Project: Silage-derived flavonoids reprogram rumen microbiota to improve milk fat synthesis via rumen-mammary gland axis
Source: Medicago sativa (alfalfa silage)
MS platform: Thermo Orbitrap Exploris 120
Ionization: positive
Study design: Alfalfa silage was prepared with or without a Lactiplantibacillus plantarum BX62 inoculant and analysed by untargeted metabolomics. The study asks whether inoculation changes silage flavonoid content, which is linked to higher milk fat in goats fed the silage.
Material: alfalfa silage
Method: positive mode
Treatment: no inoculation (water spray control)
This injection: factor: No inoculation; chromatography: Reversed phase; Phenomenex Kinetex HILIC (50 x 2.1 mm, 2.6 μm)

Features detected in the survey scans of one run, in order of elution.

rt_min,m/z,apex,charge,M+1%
5.54,557.4365,1.8e6,1,35
5.54,535.4539,1.7e6,1,36
5.54,443.2946,1.4e6,1,42
5.55,607.2915,4.8e6,1,44
5.55,293.2109,4.1e6,1,23
5.55,778.5158,3.9e6,1,59
5.55,841.4887,2.6e6,1,69
5.55,736.5423,2.3e6,1,53
5.55,340.3574,2.3e6,1,24
5.55,677.4057,2.0e6,1,43
5.55,750.5589,1.6e6,1,49
5.55,764.5727,1.5e6,1,53
5.55,794.5463,1.2e6,1,52
5.56,803.5488,4.0e6,1,54
5.56,869.4844,1.6e6,1,62
5.56,219.1741,1.6e6,1,17
5.56,826.5367,1.4e6,1,63
5.58,432.3832,2.6e6,1,34
5.58,603.3327,2.5e6,1,39
5.58,508.4570,2.4e6,1,37
5.58,491.4304,2.1e6,1,30
5.58,536.4888,1.8e6,1,45
5.58,513.4127,1.6e6,1,30
5.59,591.3329,3.0e6,1,45
5.60,733.4321,2.7e6,1,50
5.60,111.1999,1.7e6,-,-
5.60,623.2079,3.2e6,-,-
5.60,624.2136,2.2e6,-,-
5.60,800.7125,2.1e6,1,70
5.60,595.5320,1.5e6,-,-
5.61,321.3152,5.2e6,1,20
5.61,463.3781,4.2e6,1,31
5.61,75.0759,3.7e6,-,-
5.61,447.4041,2.7e6,1,28
5.61,492.4624,1.9e6,1,31
5.61,625.2068,1.5e6,-,-
5.61,560.5036,1.5e6,1,32
5.61,600.4980,1.2e6,-,-
5.61,464.4312,1.2e6,1,36
5.62,575.4673,2.0e6,1,43
5.63,312.3258,4.6e6,1,22
5.63,1024.8296,2.0e6,1,68
5.63,587.4673,1.4e6,1,40
5.63,96.8425,6.1e6,-,-
5.63,703.3851,4.4e6,1,48
5.63,347.2579,4.0e6,1,24
5.63,96.9539,3.5e6,-,-
5.63,677.3697,3.3e6,1,51
5.63,719.4168,1.7e6,1,47
5.63,388.3577,1.6e6,1,32
5.64,505.3884,2.7e6,1,31
5.64,487.3779,2.7e6,1,38
5.64,691.3853,1.4e6,1,48
5.65,747.6071,7.8e6,1,71
5.65,903.5625,5.8e6,1,63
5.65,683.5245,3.2e6,1,52
5.65,765.6162,3.0e6,1,69
5.65,404.3158,5.8e6,1,29
5.65,577.4826,5.8e6,1,40
5.65,538.5191,5.4e6,1,35
5.65,559.4706,3.6e6,1,43
5.65,477.3938,2.4e6,1,36
5.65,763.6016,2.1e6,1,75
5.65,745.5920,2.0e6,1,64
5.65,625.4831,2.0e6,1,38
5.65,779.5957,1.8e6,1,77
5.65,729.4008,1.8e6,1,57
5.65,872.5310,1.7e6,-,-
5.65,499.2688,1.6e6,1,39
5.65,622.5404,1.3e6,1,35
5.65,643.4930,1.3e6,1,37
5.65,811.6443,1.3e6,1,58
5.66,579.4983,4.2e6,1,37
5.66,537.5352,3.9e6,1,26
5.66,538.4830,2.7e6,1,37
5.66,755.5217,2.6e6,1,39
5.66,595.2549,2.2e6,1,39
5.66,761.5865,2.1e6,1,66
5.66,627.6064,1.9e6,1,42
5.66,575.6126,1.7e6,1,42
5.66,537.2770,1.3e6,-,-
5.66,536.4673,1.3e6,-,-
5.66,557.6019,2.5e6,1,40
5.66,573.4880,2.4e6,1,47
5.66,565.5663,2.3e6,1,38
5.66,519.4038,1.5e6,-,-
5.66,189.0908,1.5e6,-,-
5.66,573.4516,1.4e6,1,33
5.66,583.5294,1.4e6,1,36
5.66,565.5198,1.3e6,1,50
5.67,404.2829,2.3e6,1,26
5.67,465.3940,2.2e6,1,32
5.67,284.2947,1.4e6,-,-
5.68,305.2473,2.1e6,1,23
5.68,604.5327,2.0e6,-,-
5.68,447.3137,2.0e6,1,30
5.68,489.3939,3.2e6,1,34
5.68,685.4814,1.7e6,1,44
5.68,391.3571,1.6e6,1,24
5.68,549.4884,1.6e6,1,41
5.68,608.5618,1.3e6,1,30
5.69,569.2949,2.5e6,1,40
5.69,715.5273,2.0e6,1,45
5.69,713.5128,1.7e6,1,42
5.69,601.5194,1.7e6,-,-
5.69,554.4424,1.3e6,-,-
5.70,451.3781,1.7e6,1,28
5.71,613.4831,5.8e6,1,41
5.71,553.4384,4.1e6,-,-
5.71,74.0600,2.2e6,-,-
5.72,552.4325,6.6e6,-,-
5.72,525.4513,2.6e6,1,39
5.72,461.3991,1.7e6,1,30
5.73,562.5198,1.6e6,-,-
5.73,413.3780,3.6e6,1,34
5.74,589.4833,3.6e6,1,43
5.75,964.7303,2.1e6,1,75
5.75,449.3417,3.6e6,1,31
5.75,726.4280,1.3e6,1,53
5.76,654.4075,9.1e6,1,48
5.76,605.4783,1.7e6,1,40
5.77,449.3990,2.4e6,1,31
5.77,88.0755,2.1e6,-,-
5.77,144.1018,5.3e6,-,-
5.77,352.3575,3.0e6,1,23
5.77,585.4878,1.5e6,-,-
5.77,684.4546,1.4e6,1,22
5.77,650.5360,1.2e6,1,46
5.78,398.3630,1.3e6,1,29
5.80,527.4675,6.1e6,1,37
5.80,433.3680,5.6e6,1,31
5.80,615.4987,4.2e6,1,40
5.80,415.3574,3.5e6,-,-
5.80,331.0813,2.9e6,1,19
5.80,416.3643,2.7e6,1,34
5.80,509.4570,2.4e6,1,39
5.80,603.5351,2.1e6,-,-
5.80,597.4883,2.0e6,1,43
5.80,427.3939,1.8e6,1,29
5.80,712.4869,1.6e6,1,19
5.80,307.2633,1.5e6,1,23
5.80,723.5569,1.2e6,1,52
5.80,301.0706,1.2e6,-,-
5.81,391.3574,2.0e6,1,33
5.82,100.0755,1.7e6,-,-
5.82,572.5262,1.4e6,1,48
5.82,114.0912,1.3e6,-,-
5.82,88.1119,9.1e6,-,-
5.82,705.4017,3.4e6,1,48
5.82,85.0760,3.4e6,-,-
5.82,287.0551,1.6e6,1,17
5.83,730.5384,2.4e6,1,42
5.83,760.5846,2.1e6,-,-
5.83,758.5696,2.0e6,1,49
5.84,99.0552,2.2e6,-,-
5.84,479.4100,1.3e6,1,27
5.85,732.5542,8.1e6,1,42
5.85,419.3523,1.6e6,1,39
5.85,132.1018,5.7e6,-,-
5.85,274.2741,4.1e6,1,18
5.85,118.0862,2.2e6,-,-
5.85,648.5565,1.3e6,1,43
5.87,536.2742,7.0e6,-,-
5.87,621.3078,3.3e6,1,39
5.87,607.2922,2.3e6,1,40
5.87,704.5227,1.7e6,1,42
5.87,563.3022,1.7e6,-,-
5.87,74.0964,9.1e6,1,5
5.87,660.5569,3.5e6,1,44
5.87,142.1226,1.9e6,-,-
5.87,600.4992,1.3e6,1,30
5.87,560.4682,1.3e6,1,34
5.88,632.5262,5.2e6,1,38
5.88,709.4786,2.4e6,1,45
5.88,302.3054,2.3e6,1,18
5.88,914.4384,1.6e6,1,58
5.88,324.2896,1.5e6,1,23
5.88,548.4680,1.3e6,1,33
5.89,280.2636,4.1e6,1,18
5.89,256.2635,2.7e6,1,16
5.89,318.3005,2.3e6,1,19
5.89,300.2898,1.6e6,1,20
5.89,577.4235,1.4e6,1,37
5.89,330.3368,1.2e6,1,18
5.90,85.0759,8.3e6,-,-
5.90,76.0393,1.8e6,-,-
5.91,637.4810,7.2e6,1,43
5.91,103.0865,3.1e6,-,-
5.91,87.0915,1.6e6,-,-
5.91,577.5003,1.2e6,-,-
5.91,145.1335,1.2e6,-,-
5.92,525.3923,1.6e6,1,36
5.93,338.2668,2.9e6,1,20
5.94,653.4545,1.4e6,1,45
5.96,351.0018,9.4e6,1,9
5.96,433.0051,8.4e6,1,12
5.96,515.0084,4.8e6,1,14
5.96,597.0117,2.3e6,1,17
